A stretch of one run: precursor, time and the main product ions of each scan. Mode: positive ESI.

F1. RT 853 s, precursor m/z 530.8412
#1 {101.0706, 0.10}
#2 {158.9671, 0.17}
#3 {226.9209, 0.13}
#4 {226.9539, 1.00}
#5 {245.0847, 0.10}
#6 {281.9031, 0.10}
#7 {303.0715, 0.11}
#8 {324.9995, 0.11}
#9 {449.2138, 0.11}
#10 {528.4532, 0.10}

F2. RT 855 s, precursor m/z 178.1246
#1 {162.0892, 0.16}
#2 {178.1246, 1.00}

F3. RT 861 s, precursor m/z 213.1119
#1 {146.0504, 0.13}
#2 {197.1069, 0.14}
#3 {213.1142, 1.00}

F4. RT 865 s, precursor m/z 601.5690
#1 {134.0176, 0.03}
#2 {148.1060, 0.03}
#3 {226.9517, 0.24}
#4 {232.1262, 0.03}
#5 {294.9425, 0.05}
#6 {362.9228, 0.06}
#7 {430.9177, 0.05}
#8 {582.7330, 0.03}
#9 {599.4296, 0.04}
#10 {601.5655, 1.00}

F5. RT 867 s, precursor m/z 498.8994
#1 {90.9774, 0.45}
#2 {158.9651, 0.22}
#3 {166.0116, 0.17}
#4 {226.9509, 1.00}
#5 {244.9690, 0.14}
#6 {328.8664, 0.13}
#7 {339.1772, 0.19}
#8 {362.9282, 0.23}
#9 {439.1654, 0.16}
#10 {497.0334, 0.12}

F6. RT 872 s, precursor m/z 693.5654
#1 {226.9597, 0.01}
#2 {353.2668, 0.02}
#3 {354.2711, 0.01}
#4 {691.4732, 0.01}
#5 {693.5653, 1.00}

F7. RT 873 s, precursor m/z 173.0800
#1 {130.0605, 0.14}
#2 {156.1402, 0.08}
#3 {157.0646, 0.06}
#4 {160.0981, 0.10}
#5 {173.0788, 1.00}

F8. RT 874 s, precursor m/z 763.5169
#1 {101.0718, 1.00}
#2 {102.0764, 0.03}
#3 {102.1294, 0.04}
#4 {103.0769, 0.02}
#5 {226.9509, 0.10}
#6 {693.5701, 0.20}
#7 {694.5658, 0.16}
#8 {760.5865, 0.02}
#9 {763.5184, 0.06}

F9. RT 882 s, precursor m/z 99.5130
#1 {79.0007, 0.14}
#2 {88.0049, 0.42}
#3 {88.9950, 0.02}
#4 {96.0105, 0.02}
#5 {97.0105, 1.00}
#6 {98.0067, 0.24}

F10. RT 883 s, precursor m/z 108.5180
#1 {79.9946, 0.30}
#2 {86.0064, 0.73}
#3 {87.0035, 1.00}
#4 {89.0061, 0.49}
#5 {96.0100, 0.97}
#6 {97.0121, 0.89}
#7 {98.0143, 0.33}
#8 {100.0086, 0.19}
#9 {102.9507, 0.19}
#10 {104.9348, 0.27}

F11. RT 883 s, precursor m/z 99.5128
#1 {79.0029, 0.06}
#2 {79.9958, 0.03}
#3 {87.0047, 0.20}
#4 {88.0042, 0.56}
#5 {92.9497, 0.04}
#6 {96.0097, 0.12}
#7 {96.9104, 0.03}
#8 {97.0102, 1.00}
#9 {97.1115, 0.03}
#10 {98.0106, 0.08}

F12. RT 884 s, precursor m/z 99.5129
#1 {77.9979, 0.08}
#2 {78.9977, 0.06}
#3 {83.9955, 0.05}
#4 {87.0043, 1.00}
#5 {88.0040, 0.44}
#6 {90.9491, 0.08}
#7 {92.9505, 0.04}
#8 {96.0099, 0.84}
#9 {97.0097, 0.95}
#10 {98.0073, 0.11}

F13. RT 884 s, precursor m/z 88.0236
#1 {74.9372, 0.11}
#2 {77.9998, 0.78}
#3 {78.9994, 0.32}
#4 {86.0061, 1.00}

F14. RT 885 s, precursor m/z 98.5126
#1 {77.9990, 0.10}
#2 {86.0073, 0.11}
#3 {87.0041, 1.00}
#4 {88.0038, 0.04}
#5 {90.9469, 0.06}
#6 {95.0123, 0.12}
#7 {96.0097, 0.85}
#8 {97.0101, 0.16}

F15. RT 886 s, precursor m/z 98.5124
#1 {77.9988, 0.08}
#2 {82.9978, 0.03}
#3 {86.0065, 0.13}
#4 {87.0042, 1.00}
#5 {88.0017, 0.03}
#6 {95.0109, 0.05}
#7 {96.0098, 0.86}
#8 {97.0098, 0.03}

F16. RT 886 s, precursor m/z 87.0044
#1 {77.0019, 0.45}
#2 {87.0032, 1.00}

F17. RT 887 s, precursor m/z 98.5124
#1 {77.9996, 0.08}
#2 {86.0069, 0.10}
#3 {87.0045, 1.00}
#4 {88.0065, 0.03}
#5 {90.9470, 0.05}
#6 {95.0115, 0.07}
#7 {96.0094, 0.97}
#8 {97.0101, 0.11}

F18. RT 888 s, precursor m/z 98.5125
#1 {77.0018, 0.02}
#2 {77.9993, 0.05}
#3 {86.0065, 0.12}
#4 {87.0046, 1.00}
#5 {90.0067, 0.02}
#6 {90.9481, 0.02}
#7 {95.0132, 0.05}
#8 {96.0098, 0.84}
#9 {97.0114, 0.05}

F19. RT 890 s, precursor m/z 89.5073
#1 {77.9994, 0.06}
#2 {86.0068, 0.13}
#3 {87.0046, 1.00}
#4 {88.0047, 0.02}

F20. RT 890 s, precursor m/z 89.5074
#1 {77.9985, 0.09}
#2 {86.0071, 0.11}
#3 {87.0044, 1.00}

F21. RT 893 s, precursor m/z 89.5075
#1 {77.9982, 0.06}
#2 {86.0065, 0.11}
#3 {87.0045, 1.00}

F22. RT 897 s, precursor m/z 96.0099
#1 {77.9992, 0.12}
#2 {83.1054, 0.08}
#3 {86.0065, 0.39}
#4 {87.0038, 0.96}
#5 {88.9517, 0.08}
#6 {90.9472, 0.54}
#7 {96.0109, 1.00}

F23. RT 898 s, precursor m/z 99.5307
#1 {77.9998, 0.08}
#2 {78.9991, 0.03}
#3 {86.0063, 0.03}
#4 {87.0048, 1.00}
#5 {88.0049, 0.07}
#6 {90.9478, 0.08}
#7 {92.9504, 0.02}
#8 {96.0099, 0.44}
#9 {97.0101, 0.20}
#10 {97.9684, 0.04}

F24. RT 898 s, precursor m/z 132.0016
#1 {80.9939, 0.11}
#2 {85.0066, 0.12}
#3 {86.0972, 0.47}
#4 {90.9030, 0.18}
#5 {90.9496, 0.62}
#6 {100.9445, 0.20}
#7 {111.9690, 0.13}
#8 {113.9650, 1.00}
#9 {116.9717, 0.26}
#10 {125.9627, 0.13}

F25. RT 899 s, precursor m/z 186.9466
#1 {84.9597, 0.40}
#2 {97.9701, 0.55}
#3 {114.9696, 0.43}
#4 {117.9795, 0.90}
#5 {118.9678, 0.45}
#6 {119.9490, 0.50}
#7 {119.9749, 0.47}
#8 {136.9563, 0.40}
#9 {163.9395, 0.74}
#10 {181.9532, 1.00}

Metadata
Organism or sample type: Mus musculus
MS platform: maXis
Preparation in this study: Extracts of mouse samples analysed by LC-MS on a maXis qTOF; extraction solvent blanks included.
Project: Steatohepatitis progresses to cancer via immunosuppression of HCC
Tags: HCC, NAFLD, NASH
